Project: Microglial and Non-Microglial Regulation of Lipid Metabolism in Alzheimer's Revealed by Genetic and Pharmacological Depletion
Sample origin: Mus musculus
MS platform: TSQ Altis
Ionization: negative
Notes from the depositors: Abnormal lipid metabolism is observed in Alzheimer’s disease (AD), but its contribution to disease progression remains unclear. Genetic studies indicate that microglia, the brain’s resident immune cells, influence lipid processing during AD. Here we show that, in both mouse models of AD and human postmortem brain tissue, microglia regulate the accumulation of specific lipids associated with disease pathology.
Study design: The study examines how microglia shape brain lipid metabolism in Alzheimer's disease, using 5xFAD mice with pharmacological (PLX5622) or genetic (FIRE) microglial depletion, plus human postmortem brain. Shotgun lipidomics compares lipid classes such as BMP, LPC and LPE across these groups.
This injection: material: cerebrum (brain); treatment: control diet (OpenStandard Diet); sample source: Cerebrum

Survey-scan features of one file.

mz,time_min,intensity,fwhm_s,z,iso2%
940.9,0.11,9.3e3,6,-,-
981.9,0.11,8.7e3,6,-,-
611.7,0.11,7.8e3,4,-,-
741.4,0.11,7.5e3,3,-,-
808.8,0.12,2.2e4,7,-,-
767.7,0.12,2.2e4,4,-,-
972.4,0.12,1.7e4,4,-,-
943.3,0.12,1.7e4,7,-,-
875.5,0.12,1.5e4,4,-,-
998.9,0.12,1.1e4,5,-,-
633.6,0.12,1.1e4,8,-,-
958.2,0.12,1.1e4,6,-,-
962.1,0.12,1.0e4,6,-,-
619.3,0.12,1.0e4,5,-,-
668.9,0.12,8.4e3,7,-,-
757.6,0.12,8.1e3,6,-,-
746.4,0.13,2.0e4,12,-,-
940.4,0.13,1.7e4,8,-,-
738.7,0.13,1.3e4,6,-,-
731.5,0.13,1.2e4,5,-,-
920.0,0.13,9.2e3,10,-,-
783.9,0.13,8.2e3,3,-,-
876.7,0.15,2.4e4,4,1,-
693.2,0.15,2.2e4,6,-,-
748.3,0.15,2.0e4,7,-,-
949.6,0.15,1.8e4,6,-,-
645.2,0.15,1.7e4,4,-,-
777.5,0.15,1.7e4,13,-,-
964.6,0.15,1.6e4,17,-,-
628.6,0.15,1.3e4,3,-,-
657.4,0.15,1.3e4,10,-,-
616.9,0.15,1.3e4,9,-,-
974.1,0.15,1.1e4,4,-,-
614.7,0.15,9.4e3,7,-,-
626.2,0.15,9.3e3,4,-,-
611.2,0.16,3.8e4,4,-,-
644.3,0.16,2.4e4,3,-,-
990.7,0.16,2.3e4,4,-,-
702.0,0.16,2.0e4,6,1,-
847.0,0.16,1.8e4,6,-,-
632.7,0.16,1.7e4,8,-,-
895.2,0.16,1.7e4,10,-,-
641.1,0.16,1.5e4,11,-,-
996.7,0.16,1.5e4,4,-,-
946.3,0.16,1.4e4,11,-,-
638.2,0.16,1.4e4,4,-,-
672.6,0.16,1.4e4,9,-,-
785.1,0.16,1.3e4,9,-,-
801.7,0.16,1.2e4,7,-,-
740.8,0.16,1.1e4,9,-,-
707.6,0.16,1.0e4,4,-,-
705.5,0.17,3.1e4,6,1,-
730.2,0.17,1.7e4,9,-,-
993.4,0.17,1.5e4,9,-,-
741.8,0.17,1.3e4,5,-,-
698.0,0.17,8.3e3,6,-,-
844.4,0.19,2.6e4,6,1,-
696.4,0.19,2.3e4,5,1,-
981.2,0.19,1.7e4,6,-,-
732.9,0.19,1.7e4,6,-,-
969.9,0.19,1.5e4,6,-,-
915.2,0.19,1.1e4,4,-,-
905.1,0.20,2.1e4,6,-,-
899.2,0.20,1.9e4,3,-,-
743.1,0.20,1.7e4,11,-,-
954.5,0.20,1.4e4,3,-,-
997.4,0.20,1.4e4,6,-,-
800.9,0.20,1.4e4,9,-,-
705.1,0.20,1.2e4,8,-,-
649.1,0.20,1.1e4,7,-,-
770.1,0.20,1.1e4,7,-,-
653.6,0.20,9.2e3,4,-,-
619.9,0.20,8.6e3,6,-,-
848.7,0.21,3.3e4,6,-,-
952.6,0.21,2.0e4,6,1,-
823.4,0.21,1.7e4,6,-,-
936.1,0.21,1.3e4,13,-,-
808.5,0.23,3.3e4,12,-,-
887.4,0.23,2.4e4,10,-,-
840.0,0.23,2.1e4,8,-,-
986.0,0.23,2.0e4,9,-,-
914.3,0.23,1.8e4,7,-,-
714.2,0.23,1.7e4,5,-,-
603.2,0.23,1.7e4,3,-,-
688.5,0.23,1.2e4,4,-,-
984.3,0.24,1.9e4,9,-,-
933.9,0.24,1.6e4,6,-,-
765.7,0.24,1.1e4,6,-,-
677.6,0.24,9.0e3,7,-,-
609.0,0.24,6.8e3,7,-,-
763.8,0.25,2.3e4,6,-,-
975.5,0.25,2.3e4,13,1,-
861.1,0.25,2.1e4,6,-,-
938.3,0.25,2.1e4,3,-,-
895.5,0.25,2.1e4,6,-,-
955.1,0.25,2.1e4,3,-,-
724.2,0.25,1.7e4,8,-,-
848.2,0.25,1.5e4,7,-,-
610.7,0.25,1.4e4,14,-,-
606.2,0.25,1.1e4,6,-,-
